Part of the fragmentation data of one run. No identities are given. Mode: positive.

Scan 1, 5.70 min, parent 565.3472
mass;height
180.1048;12
255.1522;13
287.1788;15
315.1743;100
316.1779;25
412.2647;13
422.2507;65
423.2557;30
424.2579;10
440.2598;14
441.2670;33
442.2705;9
547.3347;15
548.3406;9

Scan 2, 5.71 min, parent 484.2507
mass;height
152.0724;11
164.0702;8
166.0873;11
168.1002;12
180.1040;22
196.0985;15
271.1461;16
281.1322;8
299.1430;12
313.1608;8
331.1699;54
332.1719;13
359.1646;100
360.1683;24

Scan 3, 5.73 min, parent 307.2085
mass;height
107.0748;3
108.0826;4
109.0900;3
119.0876;3
122.0994;71
123.1022;7
126.0933;6
136.1144;4
164.1090;15
165.0941;2
182.1210;100
183.1232;9
247.1841;14
248.1874;3

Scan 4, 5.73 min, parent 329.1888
mass;height
122.0980;6
126.0873;5
148.0756;19
164.1107;4
166.0951;6
182.1206;8
192.0786;6
193.0946;6
196.0956;6
220.0620;13
221.0681;7
238.0789;6
256.0902;6
329.1869;100

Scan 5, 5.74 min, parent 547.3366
mass;height
126.0932;6
180.1034;17
225.1415;8
271.1467;9
272.1554;37
283.1471;6
297.1638;33
298.1717;100
299.1762;27
303.1797;5
420.2364;9
422.2502;74
423.2548;25
547.3361;37

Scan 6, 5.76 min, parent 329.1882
mass;height
148.0752;10
168.0544;7
180.1033;8
182.1234;7
183.1242;6
204.0970;8
209.0965;8
214.1219;7
216.0722;7
230.1208;10
231.1407;7
245.2382;6
257.1241;6
329.1862;100

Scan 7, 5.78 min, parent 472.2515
mass;height
126.0929;12
180.1038;51
269.1313;24
287.1427;98
288.1451;20
302.1415;14
329.1538;23
330.1397;28
331.1446;8
347.1640;100
348.1685;19
412.2275;35
413.2294;10
472.2511;65

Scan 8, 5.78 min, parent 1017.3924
mass;height
111.0439;21
126.0561;20
138.0577;79
155.0714;30
168.0668;38
180.1004;29
183.0657;19
186.0780;27
201.0793;30
204.0876;74
243.0881;100
303.1113;34
366.1429;29
506.1920;30

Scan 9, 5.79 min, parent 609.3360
mass;height
124.0768;8
126.0929;3
180.1037;100
181.1068;15
182.1180;4
301.1543;6
303.1733;46
304.1763;10
305.1870;4
317.1544;15
319.1682;6
347.1658;5
468.2534;6
484.2493;5

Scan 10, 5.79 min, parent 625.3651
mass;height
180.1036;44
343.1690;18
344.1782;49
377.1742;38
422.2491;28
423.2542;21
466.2414;26
468.2552;100
469.2574;31
484.2518;17
502.2621;25
591.3196;18
593.3423;61
594.3463;26

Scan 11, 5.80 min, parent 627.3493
mass;height
180.1029;32
303.1767;20
343.1684;14
344.1768;25
377.1750;100
378.1789;21
466.2370;21
468.2553;60
469.2577;17
484.2523;20
502.2617;56
503.2602;18
593.3418;29
594.3455;12

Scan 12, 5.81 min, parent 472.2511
mass;height
166.0852;14
168.1019;17
180.1034;100
181.1066;18
286.1377;10
287.1413;51
329.1542;12
330.1354;10
345.1494;17
345.1849;13
347.1631;62
348.1670;13
412.2268;16
472.2491;34

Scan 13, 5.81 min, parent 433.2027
mass;height
148.0771;31
160.0773;20
166.0864;57
180.1026;20
188.0741;18
206.0833;25
220.0997;41
248.0932;45
260.1684;19
266.1048;91
287.1594;17
288.1592;25
414.2690;100
415.2714;30

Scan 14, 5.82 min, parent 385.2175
mass;height
105.0749;7
119.0874;5
126.0938;9
136.0801;6
145.1039;10
157.1007;9
158.0974;11
180.1020;10
200.1106;13
213.1654;7
214.1274;7
260.1312;100
261.1340;14
286.1915;6

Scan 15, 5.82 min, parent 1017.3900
mass;height
111.0455;29
138.0563;58
155.0705;72
168.0668;68
180.1046;54
186.0765;29
204.0897;76
243.0911;100
303.1692;25
303.1968;23
345.1425;23
366.1478;20
506.1922;53
631.3166;22

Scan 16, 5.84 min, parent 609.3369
mass;height
180.1039;100
181.1061;14
287.1424;4
301.1602;5
303.1743;31
304.1772;11
317.1524;6
319.1694;5
343.1677;5
347.1679;5
484.2498;6
485.2527;4
486.2581;4
609.3337;4

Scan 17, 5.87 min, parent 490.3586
mass;height
135.0821;36
147.0819;14
147.1180;8
149.0972;16
161.1339;29
255.2132;26
256.2165;7
273.2244;100
274.2273;19
383.2995;10
395.2997;11
412.3266;30
413.3286;11
443.3210;22

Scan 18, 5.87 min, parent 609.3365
mass;height
124.0769;6
180.1039;100
181.1064;11
287.1428;5
301.1602;6
303.1737;48
304.1748;6
319.1669;6
359.1996;21
361.1794;5
468.2555;6
484.2856;29
485.2919;9
593.3409;6

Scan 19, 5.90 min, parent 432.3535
mass;height
112.0774;17
140.1086;3
161.1340;5
255.2126;3
273.2241;5
414.3427;100
415.3447;33
416.3492;7

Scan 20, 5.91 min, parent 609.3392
mass;height
124.0780;5
164.0722;3
180.1047;100
181.1071;11
182.0843;2
287.1418;3
303.1747;41
304.1777;9
317.1539;3
484.2511;4

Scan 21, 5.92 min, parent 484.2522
mass;height
152.0729;11
166.0876;12
168.1024;6
180.1034;24
181.1098;6
194.0850;10
271.1469;8
299.1403;6
313.1610;5
331.1695;42
332.1719;6
359.1647;100
360.1669;22
361.1741;5

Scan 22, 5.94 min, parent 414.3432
mass;height
110.0619;21
112.0785;22
150.0947;23
166.0881;29
168.1034;80
171.0668;25
180.1067;50
222.0500;39
230.1227;22
288.1246;29
296.0923;22
337.0823;26
345.1892;43
414.3455;100

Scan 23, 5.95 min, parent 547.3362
mass;height
177.0546;2
180.1045;11
225.1380;2
272.1599;3
298.1732;6
299.1797;100
300.1846;34
301.1905;8
343.1639;2
422.2501;12
423.2529;12
424.2606;3
425.2587;3
547.3386;12

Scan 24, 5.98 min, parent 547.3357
mass;height
168.1043;4
180.1036;13
271.1443;3
272.1563;3
297.1637;4
298.1725;6
299.1790;100
300.1838;26
301.1855;3
343.1781;3
422.2491;11
423.2559;5
424.2662;8
547.3399;13

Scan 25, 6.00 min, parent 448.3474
mass;height
161.1349;10
168.1035;18
180.1032;37
247.0401;12
255.2127;22
273.2257;31
274.2266;11
305.1894;23
306.1955;9
383.3015;12
430.3372;100
431.3413;37
432.3422;9
448.3506;18

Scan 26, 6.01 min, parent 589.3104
mass;height
168.1020;18
180.1035;30
299.1421;33
299.1779;26
300.1857;29
301.1548;15
343.1742;22
344.1778;24
464.2257;29
465.2284;36
466.2401;100
467.2397;32
468.2600;40
589.3057;14

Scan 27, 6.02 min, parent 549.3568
mass;height
227.1577;3
285.1639;2
299.1822;79
300.1907;100
301.1925;34
302.1950;4
424.2675;18
425.2751;33
426.2792;10
549.3561;36

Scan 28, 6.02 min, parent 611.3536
mass;height
124.0787;3
126.0945;2
180.1047;100
181.1074;12
182.0856;4
299.1455;2
303.1745;28
304.1784;6
305.1885;6
317.1515;2
468.2576;4
484.2510;4
486.2657;2
487.2876;6

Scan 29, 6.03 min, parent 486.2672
mass;height
152.0723;45
153.0765;9
166.0894;14
168.1042;38
180.1046;98
181.1057;11
194.0839;100
195.0870;15
271.2099;13
273.2244;11
293.1905;19
359.1638;8
428.3217;9
430.3383;9

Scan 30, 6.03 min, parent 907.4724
mass;height
180.1055;39
311.1445;27
315.1748;88
316.1772;29
428.2578;23
436.2325;23
440.2633;100
441.2603;40
448.2315;56
547.2997;30
573.3198;59
574.3267;30
863.4819;96
864.4889;36

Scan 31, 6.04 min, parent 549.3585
mass;height
227.1586;3
285.1646;3
299.1823;73
300.1909;100
301.1925;32
302.1947;4
424.2673;15
425.2749;29
426.2787;9
549.3563;36

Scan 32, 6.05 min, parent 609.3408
mass;height
124.0778;5
164.0727;5
180.1051;100
181.1081;10
182.0842;8
287.1442;7
303.1759;42
304.1782;8
317.1569;4
361.1831;2
484.2525;14
485.2555;5

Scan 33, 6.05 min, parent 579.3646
mass;height
255.1534;26
315.1753;10
329.1909;64
330.1934;16
422.2506;100
423.2550;31
424.2610;12
436.1852;8
454.1922;7
454.2758;13
455.2845;42
456.2878;17
547.3387;33
548.3390;17

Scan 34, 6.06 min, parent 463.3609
mass;height
114.0925;57
119.0873;43
131.1206;100
147.1172;48
162.0975;38
164.0727;44
166.0900;34
168.1049;35
180.1034;67
199.1849;60
203.1834;37
295.1741;37
345.1902;36
419.3764;57

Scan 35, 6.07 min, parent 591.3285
mass;height
297.1282;3
299.1444;39
300.1473;8
345.1874;2
406.2179;3
464.2260;6
465.2298;3
466.2424;100
467.2447;26
468.2482;6
470.2734;2
591.3278;21

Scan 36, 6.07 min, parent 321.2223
mass;height
108.0840;7
119.0874;5
121.0890;5
122.0975;4
124.1128;5
126.0934;6
133.1033;4
136.1140;82
137.1174;9
150.1292;6
178.1261;8
196.1359;100
197.1376;12
261.1996;16

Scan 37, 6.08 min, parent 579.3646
mass;height
180.1051;18
300.1874;50
329.1914;44
422.2509;100
423.2556;40
424.2641;90
425.2673;20
436.1811;49
437.1828;25
454.1939;22
455.2831;26
547.3369;31
548.3439;17
549.3477;47

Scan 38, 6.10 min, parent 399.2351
mass;height
107.0514;27
108.0831;23
126.0932;3
150.0939;19
166.0884;4
168.1048;100
169.1075;9
180.1048;2
214.1250;4
233.1678;4
274.1479;14
275.1793;9
293.1904;10

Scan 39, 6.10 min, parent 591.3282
mass;height
273.1281;2
299.1437;46
300.1462;9
344.1789;2
345.1846;5
406.2186;4
464.2270;5
465.2337;4
466.2418;100
467.2448;34
468.2472;8
470.2724;8
591.3262;24

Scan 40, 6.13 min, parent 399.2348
mass;height
107.0512;35
108.0545;3
108.0824;24
126.0934;4
150.0930;18
166.0890;3
168.1042;100
169.1073;10
180.1046;4
214.1254;3
233.1686;5
274.1472;16
275.1790;10
293.1902;12

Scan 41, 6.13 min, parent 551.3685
mass;height
126.0932;3
166.0885;2
299.1795;4
300.1876;10
301.1968;58
302.1989;10
426.2838;100
427.2856;28
428.2881;4
551.3702;54

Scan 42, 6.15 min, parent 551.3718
mass;height
126.0938;3
166.0883;3
180.1043;2
299.1805;5
300.1881;11
301.1972;63
302.1994;12
426.2842;100
427.2866;25
428.2887;5
549.3545;2
551.3710;46

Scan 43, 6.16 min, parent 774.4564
mass;height
180.1036;22
181.1097;6
345.1851;11
357.1874;83
358.1880;16
411.2478;5
470.2719;9
482.2690;25
483.2697;7
490.3621;6
649.3693;61
650.3743;27
651.3787;8
774.4580;100

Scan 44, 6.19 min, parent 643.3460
mass;height
150.0921;43
166.0874;38
168.1049;58
180.1044;100
210.1165;69
275.1785;52
291.1757;69
293.1897;52
303.1760;70
375.1611;42
432.2204;36
500.2462;53
518.2532;54
643.3455;72

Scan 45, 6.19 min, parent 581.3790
mass;height
168.1030;13
180.1045;31
257.1697;20
259.1862;12
285.1637;15
299.1810;17
300.1874;65
301.1903;12
329.1936;12
422.2492;17
424.2672;100
425.2706;26
549.3546;58
550.3577;26

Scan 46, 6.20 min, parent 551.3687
mass;height
126.0923;4
166.0880;5
180.1036;7
299.1801;35
300.1874;85
301.1947;78
302.1994;15
424.2667;10
425.2728;15
426.2819;100
427.2832;30
428.2896;4
549.3539;22
551.3688;50

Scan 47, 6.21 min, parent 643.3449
mass;height
126.0930;24
150.0927;48
168.1031;52
180.1040;50
275.1774;63
291.1737;100
293.1901;44
303.1738;32
375.1599;31
432.2209;39
500.2452;38
516.2432;43
518.2543;25
643.3412;38

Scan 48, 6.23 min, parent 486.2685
mass;height
180.1041;18
182.0832;27
273.2249;22
301.1594;12
329.1540;16
345.1508;27
346.1570;35
361.1814;98
362.1843;18
383.2995;12
412.3273;16
426.2447;14
430.3388;41
486.2675;100

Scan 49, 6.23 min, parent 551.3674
mass;height
126.0936;6
166.0890;8
180.1037;9
299.1788;58
300.1874;96
301.1945;89
302.1978;17
424.2661;12
425.2735;20
426.2824;100
427.2850;28
428.2871;6
549.3542;36
551.3680;51

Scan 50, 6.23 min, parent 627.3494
mass;height
180.1039;100
303.1727;19
309.1828;17
343.1710;35
361.1802;51
377.1746;42
466.2442;39
467.2387;18
468.2550;27
484.2531;22
486.2680;43
502.2644;19
503.2625;17
593.3356;18

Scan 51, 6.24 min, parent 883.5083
mass;height
180.1041;13
343.1700;10
466.2387;34
467.2450;11
468.2533;11
545.3582;19
589.3123;23
590.3151;21
591.3278;97
592.3306;42
593.3332;13
760.4411;25
881.4951;32
883.5114;100

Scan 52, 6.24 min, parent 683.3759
mass;height
126.0938;11
168.1051;14
180.1043;24
194.1194;44
204.1063;20
220.1045;16
250.1105;25
266.1057;100
267.1099;20
293.1909;15
303.1744;47
319.2073;22
329.1920;13
391.1917;15

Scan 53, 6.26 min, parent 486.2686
mass;height
180.1044;23
182.0834;19
253.1445;100
254.1476;29
287.1430;12
301.1590;12
329.1532;16
345.1508;28
346.1572;38
361.1812;96
362.1856;21
426.2450;13
430.3379;26
486.2681;100

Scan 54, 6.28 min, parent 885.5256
mass;height
180.1035;5
343.1697;31
344.1744;7
466.2398;4
468.2558;26
469.2580;11
591.3274;13
593.3398;17
594.3453;6
758.4242;6
760.4426;31
761.4437;11
883.5104;20
885.5254;100

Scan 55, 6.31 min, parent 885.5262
mass;height
343.1716;43
344.1748;8
466.2477;4
468.2578;35
469.2581;10
591.3299;8
593.3440;15
594.3483;10
595.3649;4
635.3572;6
760.4435;31
761.4442;16
883.5136;16
885.5281;100

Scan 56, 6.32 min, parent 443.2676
mass;height
108.0823;10
126.0936;19
150.0916;6
152.0690;6
164.0750;9
166.0867;6
168.1047;12
180.1050;16
225.1408;6
229.1712;5
283.1488;7
284.1617;6
343.1698;100
344.1739;26

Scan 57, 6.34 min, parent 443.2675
mass;height
126.0933;35
127.0975;7
150.0930;10
164.0736;10
168.1048;29
179.1129;6
180.1031;24
233.1673;8
286.1267;7
297.1651;9
331.1721;7
343.1712;100
344.1746;30
345.1810;11

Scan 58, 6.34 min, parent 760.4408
mass;height
180.1041;6
343.1713;100
344.1741;22
345.1774;3
456.2575;4
468.2568;30
469.2600;8
470.2643;4
635.3580;3
760.4407;24

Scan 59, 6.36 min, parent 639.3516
mass;height
168.0682;5
180.1055;100
181.1081;10
305.1913;4
345.1864;3
347.1667;40
348.1691;9
470.2731;7
471.2759;3

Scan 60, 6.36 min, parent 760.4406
mass;height
180.1036;6
343.1712;100
344.1748;20
345.1731;4
456.2603;5
457.2636;2
468.2573;35
469.2616;13
470.2595;3
635.3517;2
758.4278;2
760.4429;27

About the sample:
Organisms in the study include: Homo sapiens, Rattus norvegicus
Acquired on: maXis
Preparation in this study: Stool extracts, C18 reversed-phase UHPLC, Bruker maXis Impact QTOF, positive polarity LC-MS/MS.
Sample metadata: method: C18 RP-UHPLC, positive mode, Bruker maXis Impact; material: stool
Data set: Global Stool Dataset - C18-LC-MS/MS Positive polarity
